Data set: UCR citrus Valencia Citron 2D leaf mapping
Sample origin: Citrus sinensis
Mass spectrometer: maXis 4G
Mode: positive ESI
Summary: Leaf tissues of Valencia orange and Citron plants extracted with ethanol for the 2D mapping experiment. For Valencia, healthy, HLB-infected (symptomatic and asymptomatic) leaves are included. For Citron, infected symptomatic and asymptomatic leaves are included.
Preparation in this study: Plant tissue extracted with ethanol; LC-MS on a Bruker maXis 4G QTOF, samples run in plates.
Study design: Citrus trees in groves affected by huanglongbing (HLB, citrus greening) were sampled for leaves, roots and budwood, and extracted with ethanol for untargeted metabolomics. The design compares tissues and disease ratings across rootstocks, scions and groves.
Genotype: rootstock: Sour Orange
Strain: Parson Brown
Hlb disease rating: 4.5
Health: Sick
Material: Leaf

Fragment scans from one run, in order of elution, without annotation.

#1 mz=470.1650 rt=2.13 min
MZ & Height \\
167.107 & 12.3 \\
177.055 & 52.8 \\
178.102 & 10.9 \\
179.056 & 10.9 \\
189.131 & 13.6 \\
222.111 & 100.0 \\
223.115 & 31.3 \\
225.149 & 14.6 \\
229.089 & 11.6 \\
231.040 & 10.6 \\
302.118 & 12.3 \\
325.125 & 13.3 \\
451.159 & 10.6 \\
467.157 & 14.6 \\

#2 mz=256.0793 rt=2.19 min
MZ & Height \\
116.985 & 41.8 \\
119.079 & 32.7 \\
147.115 & 42.4 \\
177.007 & 44.2 \\
189.053 & 31.5 \\
189.122 & 58.2 \\
205.051 & 46.7 \\
207.140 & 100.0 \\
208.141 & 29.1 \\
217.050 & 51.5 \\
219.019 & 49.1 \\
227.071 & 31.5 \\
229.047 & 92.7 \\
256.078 & 37.0 \\

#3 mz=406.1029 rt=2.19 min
MZ & Height \\
85.029 & 7.9 \\
137.058 & 6.3 \\
145.047 & 6.5 \\
169.057 & 6.8 \\
251.026 & 8.5 \\
252.044 & 6.8 \\
259.097 & 6.3 \\
261.051 & 10.4 \\
270.031 & 7.2 \\
303.086 & 13.1 \\
341.029 & 6.0 \\
377.055 & 13.4 \\
395.067 & 17.5 \\
406.104 & 100.0 \\

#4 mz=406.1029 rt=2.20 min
MZ & Height \\
127.037 & 17.6 \\
133.100 & 11.7 \\
139.115 & 14.2 \\
153.022 & 17.9 \\
304.949 & 11.7 \\
333.079 & 11.7 \\
343.089 & 13.7 \\
358.870 & 14.2 \\
358.991 & 12.6 \\
359.045 & 16.8 \\
377.054 & 45.2 \\
381.065 & 12.6 \\
395.066 & 26.0 \\
406.101 & 100.0 \\

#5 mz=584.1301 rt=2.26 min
MZ & Height \\
283.061 & 16.0 \\
313.072 & 37.3 \\
335.047 & 10.0 \\
387.036 & 21.1 \\
405.053 & 19.2 \\
433.117 & 18.1 \\
437.088 & 14.3 \\
455.098 & 39.3 \\
467.091 & 10.8 \\
489.071 & 11.4 \\
518.112 & 14.3 \\
565.147 & 14.4 \\
581.179 & 10.5 \\
584.130 & 100.0 \\

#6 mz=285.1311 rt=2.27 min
MZ & Height \\
172.094 & 8.9 \\
177.058 & 6.9 \\
216.058 & 6.9 \\
223.128 & 9.2 \\
225.826 & 9.4 \\
237.031 & 8.1 \\
244.935 & 7.2 \\
254.064 & 18.6 \\
256.079 & 11.9 \\
262.955 & 7.2 \\
263.015 & 9.2 \\
269.964 & 8.1 \\
271.200 & 8.1 \\
285.130 & 100.0 \\

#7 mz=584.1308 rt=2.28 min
MZ & Height \\
283.069 & 9.9 \\
313.073 & 20.2 \\
314.073 & 10.7 \\
387.035 & 16.3 \\
405.053 & 10.7 \\
417.058 & 13.9 \\
433.115 & 23.2 \\
437.084 & 11.3 \\
455.104 & 32.1 \\
518.608 & 15.5 \\
565.156 & 19.6 \\
566.162 & 11.3 \\
581.173 & 17.7 \\
584.134 & 100.0 \\

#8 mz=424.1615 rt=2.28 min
MZ & Height \\
116.050 & 3.4 \\
139.098 & 3.3 \\
143.094 & 2.4 \\
151.047 & 2.6 \\
162.018 & 2.5 \\
162.056 & 100.0 \\
163.058 & 12.6 \\
248.991 & 2.4 \\
263.122 & 2.2 \\
320.070 & 2.4 \\
394.037 & 2.4 \\
403.120 & 2.9 \\
406.147 & 4.1 \\
424.156 & 20.7 \\

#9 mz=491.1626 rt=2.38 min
MZ & Height \\
145.047 & 14.6 \\
153.135 & 12.6 \\
166.054 & 14.3 \\
167.107 & 12.9 \\
169.093 & 12.6 \\
205.122 & 12.0 \\
225.155 & 17.5 \\
243.152 & 12.0 \\
265.080 & 15.5 \\
289.060 & 14.9 \\
370.120 & 12.0 \\
403.108 & 14.0 \\
429.164 & 30.7 \\
491.163 & 100.0 \\

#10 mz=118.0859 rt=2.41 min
MZ & Height \\
94.987 & 12.8 \\
118.086 & 100.0 \\

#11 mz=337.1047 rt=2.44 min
MZ & Height \\
121.026 & 6.0 \\
131.086 & 8.5 \\
136.076 & 6.9 \\
182.878 & 5.7 \\
182.991 & 5.7 \\
215.058 & 7.6 \\
216.035 & 6.7 \\
218.083 & 6.7 \\
224.121 & 6.9 \\
262.050 & 7.6 \\
275.058 & 8.0 \\
313.000 & 7.6 \\
316.126 & 6.0 \\
337.105 & 100.0 \\

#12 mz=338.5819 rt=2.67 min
MZ & Height \\
110.976 & 18.2 \\
145.104 & 29.4 \\
148.018 & 20.3 \\
151.043 & 22.4 \\
159.061 & 20.3 \\
179.147 & 25.2 \\
203.020 & 18.9 \\
204.030 & 20.3 \\
271.059 & 100.0 \\
272.066 & 37.1 \\
276.010 & 25.2 \\
284.086 & 21.7 \\
313.004 & 21.0 \\
318.069 & 58.8 \\

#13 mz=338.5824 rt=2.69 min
MZ & Height \\
151.038 & 19.8 \\
184.009 & 15.6 \\
200.966 & 18.0 \\
204.184 & 24.5 \\
205.040 & 17.4 \\
218.064 & 15.6 \\
223.089 & 22.1 \\
253.003 & 27.5 \\
271.059 & 100.0 \\
273.131 & 20.4 \\
277.115 & 20.4 \\
294.015 & 16.8 \\
297.112 & 18.0 \\
314.025 & 23.9 \\

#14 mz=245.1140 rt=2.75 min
MZ & Height \\
83.048 & 56.9 \\
151.017 & 28.5 \\
177.008 & 18.1 \\
177.059 & 32.6 \\
180.972 & 21.5 \\
189.056 & 100.0 \\
190.059 & 19.4 \\
202.000 & 18.7 \\
202.067 & 18.1 \\
205.066 & 28.5 \\
209.123 & 19.4 \\
212.083 & 19.4 \\
219.087 & 35.4 \\
229.084 & 26.4 \\

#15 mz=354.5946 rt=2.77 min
MZ & Height \\
85.027 & 12.3 \\
128.990 & 10.8 \\
153.016 & 52.7 \\
154.020 & 12.9 \\
179.030 & 17.0 \\
221.031 & 24.4 \\
252.043 & 13.1 \\
301.068 & 23.4 \\
303.083 & 44.5 \\
304.098 & 14.4 \\
325.076 & 68.9 \\
334.081 & 63.8 \\
343.085 & 100.0 \\
344.091 & 18.8 \\

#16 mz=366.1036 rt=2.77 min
MZ & Height \\
85.029 & 9.4 \\
153.019 & 37.5 \\
161.013 & 9.8 \\
177.054 & 32.1 \\
201.005 & 11.3 \\
203.022 & 9.1 \\
219.014 & 15.2 \\
237.027 & 20.4 \\
261.052 & 8.7 \\
301.072 & 15.4 \\
303.087 & 59.6 \\
325.077 & 55.9 \\
334.080 & 67.4 \\
343.089 & 100.0 \\

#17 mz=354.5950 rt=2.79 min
MZ & Height \\
127.040 & 21.3 \\
143.003 & 18.7 \\
153.023 & 17.7 \\
155.202 & 16.7 \\
170.997 & 16.7 \\
177.058 & 22.3 \\
219.019 & 29.5 \\
237.031 & 15.1 \\
259.046 & 20.3 \\
302.113 & 16.1 \\
303.083 & 71.1 \\
325.078 & 55.8 \\
334.085 & 39.7 \\
343.090 & 100.0 \\

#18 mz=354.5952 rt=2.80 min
MZ & Height \\
85.036 & 13.0 \\
97.026 & 15.3 \\
153.018 & 20.2 \\
171.031 & 13.7 \\
177.056 & 47.6 \\
207.069 & 16.6 \\
237.030 & 24.1 \\
238.032 & 13.0 \\
262.010 & 13.0 \\
303.087 & 27.0 \\
325.074 & 35.8 \\
334.081 & 30.6 \\
335.086 & 13.4 \\
343.087 & 100.0 \\

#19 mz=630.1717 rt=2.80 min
MZ & Height \\
85.028 & 12.7 \\
129.054 & 14.7 \\
153.020 & 14.5 \\
177.055 & 24.9 \\
301.072 & 12.6 \\
303.087 & 100.0 \\
304.090 & 12.4 \\
331.101 & 8.6 \\
377.056 & 12.8 \\
395.068 & 8.9 \\
449.148 & 27.8 \\
476.120 & 21.6 \\
611.201 & 11.3 \\
630.172 & 46.3 \\

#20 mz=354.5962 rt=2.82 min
MZ & Height \\
149.015 & 14.3 \\
171.025 & 18.9 \\
219.019 & 13.9 \\
236.049 & 13.0 \\
237.026 & 15.6 \\
259.076 & 13.9 \\
271.064 & 13.9 \\
286.053 & 15.6 \\
301.073 & 100.0 \\
302.078 & 41.6 \\
324.067 & 15.6 \\
325.079 & 26.5 \\
333.076 & 36.1 \\
343.087 & 34.4 \\

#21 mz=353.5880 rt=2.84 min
MZ & Height \\
113.064 & 6.9 \\
161.008 & 6.5 \\
177.010 & 8.8 \\
203.043 & 7.7 \\
219.014 & 6.3 \\
234.995 & 6.5 \\
280.070 & 8.6 \\
286.049 & 24.4 \\
301.071 & 100.0 \\
302.077 & 16.5 \\
329.020 & 7.7 \\
334.082 & 14.0 \\
338.017 & 6.9 \\
342.074 & 8.3 \\

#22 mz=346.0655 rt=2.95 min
MZ & Height \\
85.030 & 13.8 \\
160.044 & 11.5 \\
181.052 & 13.4 \\
196.057 & 11.9 \\
205.128 & 13.0 \\
208.162 & 11.5 \\
265.116 & 11.5 \\
266.146 & 12.3 \\
297.112 & 19.3 \\
324.068 & 15.6 \\
332.049 & 19.3 \\
333.072 & 44.6 \\
335.127 & 12.3 \\
346.060 & 100.0 \\

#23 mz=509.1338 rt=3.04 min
MZ & Height \\
147.045 & 15.6 \\
165.092 & 15.1 \\
175.039 & 32.0 \\
191.083 & 21.9 \\
207.067 & 66.8 \\
251.068 & 24.0 \\
281.081 & 26.4 \\
307.125 & 15.4 \\
350.136 & 15.4 \\
377.050 & 18.0 \\
395.076 & 30.5 \\
494.178 & 100.0 \\
495.185 & 19.5 \\
509.136 & 64.9 \\

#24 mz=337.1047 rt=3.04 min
MZ & Height \\
177.037 & 4.9 \\
185.035 & 5.1 \\
198.068 & 4.5 \\
218.117 & 9.2 \\
245.106 & 5.2 \\
272.151 & 5.6 \\
279.042 & 5.1 \\
294.064 & 4.9 \\
294.918 & 4.8 \\
309.030 & 4.6 \\
311.135 & 4.8 \\
312.931 & 7.4 \\
335.122 & 12.3 \\
337.108 & 100.0 \\

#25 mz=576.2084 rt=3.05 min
MZ & Height \\
121.065 & 28.7 \\
127.038 & 14.3 \\
145.029 & 17.4 \\
145.075 & 10.6 \\
177.055 & 91.2 \\
178.067 & 8.4 \\
208.097 & 20.1 \\
328.155 & 100.0 \\
329.163 & 12.1 \\
383.119 & 10.4 \\
400.171 & 10.6 \\
429.837 & 10.2 \\
509.619 & 9.5 \\
576.215 & 96.7 \\

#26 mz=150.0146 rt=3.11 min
MZ & Height \\
105.032 & 15.6 \\
127.972 & 9.0 \\
128.023 & 7.6 \\
132.004 & 29.4 \\
141.977 & 9.5 \\
146.032 & 19.9 \\
148.060 & 11.8 \\
150.013 & 100.0 \\

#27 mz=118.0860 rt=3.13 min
MZ & Height \\
115.505 & 11.1 \\
118.086 & 100.0 \\

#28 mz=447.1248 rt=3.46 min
MZ & Height \\
83.050 & 13.3 \\
85.026 & 11.6 \\
99.042 & 13.1 \\
127.040 & 7.3 \\
145.048 & 8.4 \\
287.070 & 9.2 \\
287.095 & 7.1 \\
315.140 & 10.1 \\
316.171 & 7.7 \\
319.092 & 7.3 \\
391.839 & 7.3 \\
395.070 & 9.0 \\
429.106 & 11.8 \\
447.124 & 100.0 \\

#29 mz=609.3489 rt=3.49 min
MZ & Height \\
123.120 & 21.1 \\
139.115 & 27.1 \\
147.116 & 20.7 \\
153.130 & 29.0 \\
207.067 & 23.7 \\
277.251 & 57.1 \\
289.253 & 53.8 \\
307.263 & 100.0 \\
325.273 & 81.6 \\
343.280 & 24.1 \\
349.137 & 24.8 \\
555.329 & 28.2 \\
577.225 & 22.2 \\
607.275 & 32.0 \\

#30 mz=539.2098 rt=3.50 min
MZ & Height \\
124.086 & 11.8 \\
145.101 & 13.6 \\
281.079 & 25.9 \\
342.924 & 14.1 \\
391.178 & 16.4 \\
453.174 & 65.4 \\
454.181 & 14.6 \\
498.485 & 16.7 \\
507.492 & 31.8 \\
509.985 & 13.6 \\
519.004 & 11.3 \\
519.071 & 12.3 \\
536.173 & 15.9 \\
539.210 & 100.0 \\

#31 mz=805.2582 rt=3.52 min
MZ & Height \\
121.101 & 12.2 \\
143.070 & 13.4 \\
143.114 & 11.8 \\
149.061 & 30.3 \\
153.020 & 41.7 \\
177.057 & 21.2 \\
179.034 & 27.8 \\
195.067 & 32.9 \\
207.066 & 16.2 \\
497.145 & 100.0 \\
498.155 & 31.3 \\
642.203 & 13.6 \\
643.218 & 13.9 \\
803.245 & 16.7 \\

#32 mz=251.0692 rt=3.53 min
MZ & Height \\
84.955 & 12.7 \\
121.067 & 14.3 \\
123.045 & 14.7 \\
167.047 & 8.4 \\
176.982 & 8.0 \\
179.077 & 20.7 \\
220.096 & 9.2 \\
221.123 & 9.2 \\
221.979 & 12.4 \\
229.099 & 4.8 \\
234.943 & 17.5 \\
241.105 & 15.5 \\
246.114 & 8.8 \\
251.066 & 100.0 \\

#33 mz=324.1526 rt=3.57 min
MZ & Height \\
85.028 & 15.0 \\
199.116 & 19.4 \\
243.127 & 16.4 \\
261.234 & 16.9 \\
263.009 & 17.5 \\
271.098 & 23.8 \\
281.074 & 21.9 \\
292.147 & 16.4 \\
300.143 & 36.1 \\
305.135 & 16.4 \\
306.145 & 14.8 \\
314.140 & 16.7 \\
315.145 & 100.0 \\
321.194 & 17.8 \\

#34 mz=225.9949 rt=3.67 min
MZ & Height \\
83.088 & 33.3 \\
131.049 & 29.8 \\
154.059 & 29.8 \\
159.046 & 60.7 \\
166.955 & 33.3 \\
174.990 & 28.6 \\
175.013 & 33.3 \\
175.979 & 34.5 \\
182.040 & 53.6 \\
186.963 & 50.0 \\
194.046 & 33.3 \\
201.076 & 44.0 \\
213.061 & 100.0 \\
214.052 & 39.3 \\

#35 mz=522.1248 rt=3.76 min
MZ & Height \\
221.188 & 7.1 \\
265.090 & 5.7 \\
274.001 & 7.6 \\
274.072 & 100.0 \\
275.078 & 10.7 \\
281.074 & 5.1 \\
395.482 & 7.8 \\
396.176 & 6.8 \\
431.094 & 5.0 \\
498.458 & 5.9 \\
498.497 & 15.6 \\
507.498 & 25.1 \\
508.001 & 7.9 \\
522.124 & 86.9 \\

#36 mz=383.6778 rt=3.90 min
MZ & Height \\
298.132 & 1.2 \\
304.133 & 1.4 \\
313.139 & 1.5 \\
332.172 & 1.3 \\
360.678 & 2.4 \\
361.170 & 1.1 \\
368.675 & 3.4 \\
369.174 & 2.6 \\
369.678 & 2.3 \\
370.185 & 1.3 \\
374.673 & 13.9 \\
375.176 & 5.0 \\
376.682 & 1.5 \\
383.678 & 100.0 \\

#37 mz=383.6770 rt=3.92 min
MZ & Height \\
107.047 & 1.3 \\
304.120 & 1.0 \\
313.141 & 1.0 \\
354.676 & 1.2 \\
355.173 & 1.4 \\
361.168 & 1.2 \\
368.674 & 3.3 \\
369.678 & 3.5 \\
370.181 & 1.9 \\
374.673 & 12.0 \\
375.175 & 5.0 \\
375.680 & 1.0 \\
376.687 & 1.4 \\
383.678 & 100.0 \\

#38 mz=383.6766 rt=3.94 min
MZ & Height \\
129.846 & 3.6 \\
136.073 & 4.2 \\
188.024 & 4.3 \\
244.064 & 3.4 \\
246.056 & 3.3 \\
251.133 & 3.6 \\
256.103 & 3.5 \\
288.155 & 4.2 \\
301.140 & 3.4 \\
360.674 & 11.5 \\
368.676 & 7.0 \\
369.193 & 4.5 \\
374.671 & 10.5 \\
383.677 & 100.0 \\

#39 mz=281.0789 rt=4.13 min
MZ & Height \\
153.122 & 11.2 \\
199.149 & 18.3 \\
201.165 & 10.8 \\
211.933 & 12.0 \\
211.999 & 17.8 \\
213.917 & 14.1 \\
233.132 & 11.6 \\
233.957 & 12.5 \\
257.967 & 13.7 \\
263.206 & 10.4 \\
268.004 & 15.8 \\
269.922 & 10.8 \\
271.925 & 12.5 \\
281.081 & 100.0 \\

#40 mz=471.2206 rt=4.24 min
MZ & Height \\
128.985 & 5.1 \\
227.088 & 11.7 \\
267.097 & 4.8 \\
319.100 & 5.1 \\
365.140 & 4.8 \\
369.074 & 4.7 \\
371.102 & 5.3 \\
381.190 & 5.1 \\
401.136 & 5.3 \\
402.838 & 5.3 \\
413.436 & 6.1 \\
421.238 & 5.8 \\
425.262 & 5.8 \\
471.225 & 100.0 \\

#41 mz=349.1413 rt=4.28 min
MZ & Height \\
90.976 & 10.4 \\
174.078 & 12.9 \\
196.937 & 12.9 \\
228.138 & 10.0 \\
246.094 & 10.0 \\
248.931 & 14.9 \\
268.937 & 13.3 \\
271.911 & 9.1 \\
275.918 & 10.8 \\
300.109 & 23.2 \\
301.116 & 11.6 \\
326.009 & 9.5 \\
330.298 & 13.7 \\
349.144 & 100.0 \\

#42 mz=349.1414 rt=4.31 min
MZ & Height \\
190.985 & 14.1 \\
232.062 & 12.6 \\
242.901 & 12.6 \\
248.060 & 16.1 \\
300.059 & 13.1 \\
310.216 & 13.6 \\
316.870 & 14.6 \\
319.202 & 15.1 \\
324.059 & 15.1 \\
327.919 & 15.1 \\
328.896 & 14.1 \\
329.656 & 12.6 \\
339.164 & 13.6 \\
349.142 & 100.0 \\

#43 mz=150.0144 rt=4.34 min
MZ & Height \\
80.992 & 14.6 \\
126.995 & 9.1 \\
132.003 & 13.7 \\
150.013 & 100.0 \\

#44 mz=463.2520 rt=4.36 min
MZ & Height \\
81.070 & 11.5 \\
113.100 & 10.6 \\
127.039 & 16.0 \\
155.109 & 11.2 \\
161.136 & 19.6 \\
170.049 & 10.6 \\
226.268 & 12.7 \\
305.180 & 13.9 \\
306.181 & 12.1 \\
323.182 & 57.7 \\
336.886 & 11.8 \\
341.197 & 100.0 \\
342.198 & 16.0 \\
420.840 & 11.2 \\

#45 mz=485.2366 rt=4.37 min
MZ & Height \\
185.065 & 9.4 \\
249.126 & 10.3 \\
259.099 & 11.5 \\
304.964 & 10.3 \\
321.158 & 10.6 \\
344.112 & 12.8 \\
354.078 & 10.3 \\
371.028 & 12.2 \\
399.179 & 21.3 \\
399.209 & 29.5 \\
400.199 & 36.8 \\
407.376 & 10.0 \\
458.811 & 10.9 \\
485.237 & 100.0 \\

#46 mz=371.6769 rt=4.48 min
MZ & Height \\
82.944 & 35.3 \\
95.083 & 32.9 \\
195.065 & 38.8 \\
240.126 & 44.7 \\
241.061 & 51.8 \\
247.110 & 34.1 \\
301.923 & 40.0 \\
303.925 & 49.4 \\
317.008 & 38.8 \\
327.161 & 100.0 \\
338.073 & 48.2 \\
347.094 & 38.8 \\
354.866 & 47.1 \\
368.886 & 47.1 \\

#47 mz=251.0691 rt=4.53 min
MZ & Height \\
121.029 & 14.8 \\
170.936 & 13.3 \\
175.039 & 12.3 \\
196.058 & 20.7 \\
200.950 & 13.8 \\
203.947 & 18.2 \\
229.001 & 10.3 \\
229.051 & 11.3 \\
230.933 & 11.3 \\
234.938 & 22.2 \\
239.952 & 10.8 \\
248.985 & 13.8 \\
249.095 & 9.4 \\
251.072 & 100.0 \\

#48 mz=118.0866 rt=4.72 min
MZ & Height \\
97.010 & 4.8 \\
116.022 & 10.4 \\
118.088 & 100.0 \\

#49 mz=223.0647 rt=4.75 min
MZ & Height \\
141.021 & 88.2 \\
154.970 & 49.0 \\
156.998 & 52.9 \\
157.019 & 49.0 \\
162.932 & 56.9 \\
163.147 & 100.0 \\
176.983 & 90.2 \\
178.087 & 82.4 \\
198.951 & 84.3 \\
199.925 & 52.9 \\
199.963 & 51.0 \\
199.999 & 82.4 \\
205.138 & 68.6 \\
216.971 & 96.1 \\

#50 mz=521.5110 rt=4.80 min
MZ & Height \\
81.034 & 18.4 \\
165.025 & 20.9 \\
187.059 & 16.9 \\
271.046 & 17.4 \\
340.830 & 17.9 \\
356.819 & 18.4 \\
413.188 & 18.4 \\
450.816 & 17.4 \\
451.501 & 43.8 \\
468.841 & 19.4 \\
479.474 & 16.9 \\
498.490 & 44.3 \\
502.123 & 18.4 \\
507.497 & 100.0 \\

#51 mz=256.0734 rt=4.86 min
MZ & Height \\
151.152 & 25.2 \\
189.050 & 37.0 \\
195.138 & 47.9 \\
196.144 & 39.5 \\
198.919 & 33.6 \\
203.020 & 29.4 \\
203.063 & 29.4 \\
205.051 & 31.1 \\
229.049 & 100.0 \\
231.068 & 33.6 \\
234.948 & 66.4 \\
236.024 & 47.1 \\
245.069 & 52.1 \\
252.951 & 60.5 \\

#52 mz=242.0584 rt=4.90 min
MZ & Height \\
84.958 & 53.1 \\
131.046 & 51.0 \\
157.056 & 69.4 \\
172.013 & 51.0 \\
175.083 & 51.0 \\
176.043 & 49.0 \\
177.055 & 100.0 \\
189.048 & 49.0 \\
189.071 & 63.3 \\
199.078 & 67.3 \\
213.024 & 49.0 \\
214.064 & 51.0 \\
222.021 & 63.3 \\
232.936 & 67.3 \\

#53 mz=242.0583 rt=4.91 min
MZ & Height \\
117.066 & 57.6 \\
131.050 & 69.5 \\
159.046 & 42.4 \\
161.061 & 66.1 \\
183.956 & 59.3 \\
189.041 & 52.5 \\
189.060 & 72.9 \\
197.061 & 44.1 \\
201.055 & 100.0 \\
204.952 & 42.4 \\
205.140 & 55.9 \\
206.053 & 49.1 \\
229.088 & 57.6 \\
238.871 & 47.5 \\

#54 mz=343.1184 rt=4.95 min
MZ & Height \\
105.037 & 12.0 \\
207.139 & 12.9 \\
230.925 & 14.9 \\
233.908 & 17.7 \\
243.168 & 12.5 \\
284.058 & 13.3 \\
285.077 & 26.1 \\
300.090 & 13.7 \\
312.050 & 17.7 \\
313.069 & 51.4 \\
324.130 & 16.5 \\
330.075 & 20.5 \\
341.253 & 12.5 \\
343.121 & 100.0 \\

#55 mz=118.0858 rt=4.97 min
MZ & Height \\
118.085 & 100.0 \\
118.122 & 11.1 \\

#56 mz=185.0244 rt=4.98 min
MZ & Height \\
77.004 & 28.4 \\
124.975 & 37.1 \\
133.981 & 63.8 \\
142.982 & 100.0 \\
143.987 & 27.6 \\
144.993 & 31.9 \\
160.086 & 17.2 \\
162.039 & 28.4 \\
163.963 & 17.2 \\
170.041 & 43.1 \\
172.073 & 24.1 \\
172.970 & 29.3 \\
179.044 & 19.8 \\
181.928 & 20.7 \\

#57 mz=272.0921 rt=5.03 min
MZ & Height \\
74.931 & 10.9 \\
106.034 & 13.0 \\
188.990 & 12.6 \\
202.047 & 12.2 \\
241.099 & 16.4 \\
248.048 & 11.8 \\
248.235 & 16.4 \\
249.041 & 10.9 \\
249.091 & 14.7 \\
256.932 & 12.6 \\
257.078 & 10.9 \\
266.947 & 10.5 \\
268.931 & 10.1 \\
272.095 & 100.0 \\

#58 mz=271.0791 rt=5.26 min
MZ & Height \\
99.081 & 43.0 \\
180.000 & 35.4 \\
206.010 & 35.4 \\
212.978 & 38.0 \\
220.153 & 79.7 \\
222.015 & 44.3 \\
233.043 & 49.4 \\
242.042 & 54.4 \\
248.066 & 62.0 \\
251.044 & 100.0 \\
252.060 & 96.2 \\
253.048 & 40.5 \\
260.040 & 53.2 \\
260.074 & 79.7 \\

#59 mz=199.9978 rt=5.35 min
MZ & Height \\
145.050 & 11.2 \\
148.052 & 10.0 \\
158.001 & 29.6 \\
158.965 & 12.8 \\
176.012 & 11.8 \\
176.042 & 28.7 \\
176.982 & 15.6 \\
179.122 & 10.3 \\
181.989 & 9.3 \\
182.995 & 8.7 \\
185.051 & 9.7 \\
194.993 & 12.5 \\
195.052 & 10.3 \\
199.997 & 100.0 \\

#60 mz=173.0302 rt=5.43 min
MZ & Height \\
84.958 & 20.5 \\
122.021 & 9.2 \\
132.003 & 23.3 \\
136.115 & 7.2 \\
147.087 & 10.8 \\
149.012 & 6.4 \\
150.015 & 100.0 \\
160.987 & 9.2 \\
161.036 & 16.1 \\
162.005 & 8.8 \\
169.085 & 13.7 \\
170.040 & 10.4 \\
170.999 & 13.7 \\
173.031 & 6.4 \\

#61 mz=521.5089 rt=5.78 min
MZ & Height \\
93.936 & 11.8 \\
144.929 & 15.0 \\
265.073 & 12.2 \\
268.106 & 15.0 \\
357.894 & 16.3 \\
395.487 & 20.7 \\
416.171 & 19.1 \\
461.246 & 12.2 \\
464.896 & 16.3 \\
467.003 & 13.0 \\
472.841 & 13.8 \\
498.506 & 27.6 \\
507.496 & 100.0 \\
519.010 & 12.6 \\

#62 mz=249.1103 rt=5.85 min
MZ & Height \\
163.047 & 7.1 \\
177.041 & 5.0 \\
179.060 & 6.8 \\
181.081 & 5.9 \\
182.045 & 8.9 \\
184.971 & 16.5 \\
209.027 & 9.4 \\
221.073 & 8.0 \\
229.083 & 5.3 \\
236.086 & 5.3 \\
244.954 & 9.7 \\
245.116 & 5.0 \\
249.109 & 100.0 \\

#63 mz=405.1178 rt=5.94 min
MZ & Height \\
142.074 & 8.0 \\
151.977 & 8.0 \\
302.083 & 8.6 \\
327.083 & 10.2 \\
332.051 & 18.8 \\
343.060 & 11.6 \\
347.082 & 26.3 \\
356.914 & 9.1 \\
357.062 & 24.4 \\
362.426 & 11.1 \\
375.078 & 17.2 \\
380.005 & 9.4 \\
390.091 & 15.2 \\
405.113 & 100.0 \\

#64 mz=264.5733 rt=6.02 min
MZ & Height \\
140.002 & 55.8 \\
163.069 & 61.5 \\
170.959 & 55.8 \\
190.994 & 53.8 \\
194.023 & 61.5 \\
198.958 & 100.0 \\
200.057 & 80.8 \\
226.031 & 59.6 \\
226.239 & 92.3 \\
242.025 & 50.0 \\
247.015 & 55.8 \\
250.057 & 63.5 \\
252.922 & 67.3 \\
263.069 & 86.6 \\

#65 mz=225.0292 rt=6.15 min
MZ & Height \\
126.016 & 6.5 \\
138.039 & 6.5 \\
141.015 & 100.0 \\
184.971 & 6.2 \\
199.954 & 6.5 \\
202.015 & 39.1 \\
203.014 & 15.0 \\
211.017 & 58.3 \\
212.017 & 22.6 \\
214.019 & 13.2 \\
219.117 & 7.6 \\
222.011 & 9.2 \\
223.031 & 6.8 \\
225.026 & 12.0 \\

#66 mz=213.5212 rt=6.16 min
MZ & Height \\
126.012 & 10.9 \\
138.039 & 10.0 \\
141.014 & 100.0 \\
146.033 & 8.8 \\
154.001 & 17.0 \\
161.032 & 9.7 \\
170.041 & 9.4 \\
177.906 & 9.7 \\
193.006 & 9.7 \\
201.939 & 10.6 \\
202.016 & 58.3 \\
202.206 & 10.0 \\
211.020 & 75.4 \\
212.009 & 15.2 \\

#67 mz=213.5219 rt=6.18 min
MZ & Height \\
84.960 & 24.2 \\
113.961 & 8.2 \\
126.012 & 17.0 \\
133.990 & 8.2 \\
141.015 & 100.0 \\
142.024 & 18.6 \\
143.996 & 28.3 \\
156.974 & 8.2 \\
163.962 & 8.5 \\
170.041 & 9.7 \\
200.043 & 8.5 \\
202.014 & 77.7 \\
211.018 & 69.8 \\
212.022 & 14.5 \\

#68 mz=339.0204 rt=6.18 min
MZ & Height \\
117.072 & 5.9 \\
141.010 & 5.7 \\
186.029 & 6.9 \\
195.025 & 10.8 \\
232.012 & 20.1 \\
252.001 & 7.9 \\
265.131 & 6.3 \\
273.018 & 5.9 \\
281.081 & 6.5 \\
293.026 & 5.3 \\
314.056 & 5.7 \\
328.051 & 5.3 \\
330.738 & 6.5 \\
337.107 & 100.0 \\

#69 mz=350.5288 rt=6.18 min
MZ & Height \\
126.013 & 9.4 \\
140.029 & 10.2 \\
141.013 & 14.8 \\
195.026 & 100.0 \\
213.999 & 12.6 \\
232.011 & 10.4 \\
300.920 & 9.7 \\
330.023 & 12.8 \\
338.899 & 13.3 \\
339.019 & 68.3 \\
340.020 & 19.4 \\
347.904 & 10.4 \\
348.029 & 40.4 \\
349.024 & 45.0 \\

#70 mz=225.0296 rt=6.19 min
MZ & Height \\
84.959 & 35.6 \\
105.002 & 23.7 \\
138.035 & 23.7 \\
141.013 & 100.0 \\
148.006 & 19.1 \\
188.191 & 22.2 \\
202.012 & 64.9 \\
210.073 & 19.1 \\
211.016 & 46.4 \\
212.016 & 40.7 \\
214.026 & 64.9 \\
216.028 & 35.6 \\
223.025 & 21.7 \\
225.028 & 36.1 \\

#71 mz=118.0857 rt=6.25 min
MZ & Height \\
99.045 & 6.6 \\
118.087 & 100.0 \\

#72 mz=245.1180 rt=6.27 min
MZ & Height \\
120.988 & 8.6 \\
131.055 & 11.8 \\
177.024 & 9.0 \\
188.044 & 9.0 \\
188.076 & 11.4 \\
189.051 & 29.8 \\
202.055 & 8.2 \\
203.027 & 8.6 \\
219.062 & 14.3 \\
219.976 & 11.0 \\
226.073 & 11.4 \\
230.037 & 10.6 \\
232.940 & 11.0 \\
245.120 & 100.0 \\

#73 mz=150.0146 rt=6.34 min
MZ & Height \\
89.055 & 9.0 \\
110.009 & 8.7 \\
128.011 & 17.7 \\
132.013 & 12.6 \\
134.995 & 8.3 \\
140.949 & 9.4 \\
150.014 & 100.0 \\

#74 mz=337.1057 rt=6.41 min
MZ & Height \\
163.037 & 8.0 \\
206.887 & 7.5 \\
259.104 & 6.4 \\
260.915 & 8.3 \\
279.273 & 6.7 \\
290.903 & 10.2 \\
294.912 & 9.4 \\
295.997 & 8.6 \\
311.949 & 9.1 \\
315.117 & 11.5 \\
326.033 & 6.1 \\
328.230 & 9.4 \\
335.149 & 7.2 \\
337.108 & 100.0 \\

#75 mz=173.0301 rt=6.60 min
MZ & Height \\
96.994 & 8.5 \\
104.075 & 4.7 \\
122.020 & 17.1 \\
134.005 & 9.0 \\
150.016 & 100.0 \\
151.015 & 11.1 \\
152.069 & 6.0 \\
162.009 & 8.5 \\
168.983 & 14.1 \\

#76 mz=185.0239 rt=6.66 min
MZ & Height \\
124.036 & 29.5 \\
139.990 & 28.4 \\
151.991 & 33.0 \\
152.033 & 64.8 \\
161.036 & 100.0 \\
161.098 & 38.6 \\
162.008 & 46.6 \\
163.054 & 27.3 \\
168.989 & 38.6 \\
170.045 & 27.3 \\
170.066 & 29.5 \\
172.965 & 31.8 \\
179.046 & 35.2 \\
182.049 & 64.8 \\

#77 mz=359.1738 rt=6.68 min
MZ & Height \\
147.023 & 8.3 \\
149.013 & 13.9 \\
164.080 & 9.9 \\
227.027 & 10.9 \\
228.057 & 13.9 \\
231.948 & 8.5 \\
247.123 & 8.0 \\
279.153 & 8.5 \\
313.010 & 8.8 \\
313.370 & 9.6 \\
322.897 & 8.3 \\
329.873 & 10.7 \\
339.900 & 8.8 \\
359.173 & 100.0 \\

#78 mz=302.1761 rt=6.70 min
MZ & Height \\
134.034 & 10.1 \\
160.082 & 9.1 \\
175.022 & 9.1 \\
178.051 & 100.0 \\
192.069 & 13.5 \\
202.958 & 13.8 \\
206.058 & 8.8 \\
218.029 & 8.2 \\
220.100 & 14.8 \\
259.095 & 10.7 \\
261.911 & 8.8 \\
267.071 & 9.7 \\
281.085 & 13.2 \\
300.175 & 10.7 \\

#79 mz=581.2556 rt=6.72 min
MZ & Height \\
81.068 & 6.8 \\
281.074 & 11.2 \\
303.961 & 8.1 \\
337.112 & 16.0 \\
344.920 & 6.4 \\
350.141 & 10.2 \\
407.833 & 6.4 \\
436.425 & 7.1 \\
494.596 & 8.1 \\
508.843 & 6.8 \\
509.789 & 8.9 \\
521.414 & 8.3 \\
541.329 & 7.7 \\
581.257 & 100.0 \\

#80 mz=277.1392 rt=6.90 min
MZ & Height \\
95.085 & 5.8 \\
111.020 & 4.6 \\
149.008 & 4.9 \\
156.036 & 13.4 \\
188.972 & 7.4 \\
196.114 & 7.8 \\
216.946 & 7.7 \\
228.129 & 5.6 \\
229.994 & 5.9 \\
234.950 & 18.6 \\
248.004 & 8.4 \\
258.970 & 4.7 \\
264.079 & 5.3 \\
277.139 & 100.0 \\

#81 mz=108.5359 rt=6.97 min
MZ & Height \\
77.998 & 9.1 \\
87.004 & 100.0 \\
96.009 & 74.7 \\
97.014 & 11.6 \\
97.857 & 6.9 \\
98.013 & 10.1 \\

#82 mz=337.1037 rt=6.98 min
MZ & Height \\
116.002 & 4.7 \\
152.069 & 4.7 \\
229.080 & 4.5 \\
256.948 & 7.7 \\
271.902 & 4.7 \\
290.901 & 6.4 \\
297.917 & 7.9 \\
299.896 & 5.4 \\
310.915 & 4.5 \\
311.904 & 6.4 \\
314.971 & 9.0 \\
317.045 & 6.0 \\
330.951 & 6.9 \\
337.103 & 100.0 \\

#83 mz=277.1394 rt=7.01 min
MZ & Height \\
131.007 & 8.1 \\
149.014 & 12.0 \\
152.955 & 7.3 \\
156.023 & 6.6 \\
177.007 & 12.8 \\
196.115 & 8.6 \\
213.924 & 11.3 \\
233.039 & 6.6 \\
234.950 & 7.0 \\
252.963 & 9.4 \\
253.013 & 12.0 \\
266.075 & 5.8 \\
275.274 & 7.0 \\
277.141 & 100.0 \\

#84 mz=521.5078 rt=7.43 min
MZ & Height \\
184.077 & 48.4 \\
203.041 & 14.8 \\
229.062 & 13.9 \\
331.811 & 14.4 \\
373.399 & 17.9 \\
463.507 & 13.9 \\
474.844 & 14.4 \\
498.495 & 31.8 \\
498.997 & 35.0 \\
507.497 & 100.0 \\
508.003 & 21.1 \\
512.964 & 14.4 \\
518.764 & 16.6 \\
519.009 & 21.5 \\

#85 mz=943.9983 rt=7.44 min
MZ & Height \\
160.010 & 7.7 \\
610.238 & 9.5 \\
629.017 & 8.0 \\
630.554 & 10.4 \\
670.689 & 7.4 \\
707.115 & 7.7 \\
715.670 & 7.7 \\
742.335 & 8.0 \\
770.569 & 10.1 \\
776.610 & 8.3 \\
832.927 & 10.4 \\
878.641 & 7.4 \\
900.026 & 9.2 \\
943.992 & 100.0 \\

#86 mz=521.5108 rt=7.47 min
MZ & Height \\
83.022 & 15.6 \\
136.009 & 13.2 \\
181.950 & 18.4 \\
188.988 & 15.1 \\
216.170 & 13.2 \\
249.904 & 12.7 \\
281.052 & 15.1 \\
378.891 & 17.0 \\
420.431 & 14.1 \\
445.534 & 14.6 \\
451.502 & 19.8 \\
469.853 & 14.1 \\
507.498 & 100.0 \\
507.663 & 14.6 \\

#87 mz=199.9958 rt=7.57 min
MZ & Height \\
122.926 & 11.8 \\
124.998 & 8.8 \\
128.953 & 13.0 \\
137.133 & 10.9 \\
140.959 & 9.2 \\
153.984 & 12.2 \\
157.956 & 13.4 \\
158.001 & 9.7 \\
175.978 & 16.8 \\
176.970 & 27.3 \\
194.056 & 11.3 \\
194.999 & 13.4 \\
197.056 & 21.4 \\
199.997 & 100.0 \\

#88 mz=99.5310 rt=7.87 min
MZ & Height \\
98.983 & 100.0 \\
99.279 & 9.2 \\
99.528 & 10.3 \\
99.872 & 4.8 \\

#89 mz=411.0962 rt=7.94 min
MZ & Height \\
133.065 & 11.8 \\
161.134 & 9.5 \\
279.036 & 15.6 \\
298.346 & 11.5 \\
300.904 & 9.5 \\
331.903 & 10.3 \\
332.085 & 11.8 \\
332.869 & 9.5 \\
345.109 & 10.7 \\
349.350 & 11.8 \\
352.841 & 14.1 \\
370.880 & 30.5 \\
388.891 & 21.8 \\
411.095 & 100.0 \\

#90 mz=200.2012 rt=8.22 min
MZ & Height \\
84.086 & 6.6 \\
141.971 & 6.9 \\
155.974 & 6.6 \\
158.003 & 7.4 \\
158.043 & 7.9 \\
168.961 & 9.7 \\
175.975 & 16.0 \\
176.977 & 32.3 \\
191.064 & 7.6 \\
192.985 & 8.6 \\
194.051 & 10.2 \\
194.983 & 6.4 \\
197.058 & 8.6 \\
200.204 & 100.0 \\

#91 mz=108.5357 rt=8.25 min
MZ & Height \\
87.000 & 15.4 \\
89.508 & 7.5 \\
91.018 & 13.4 \\
98.511 & 100.0 \\
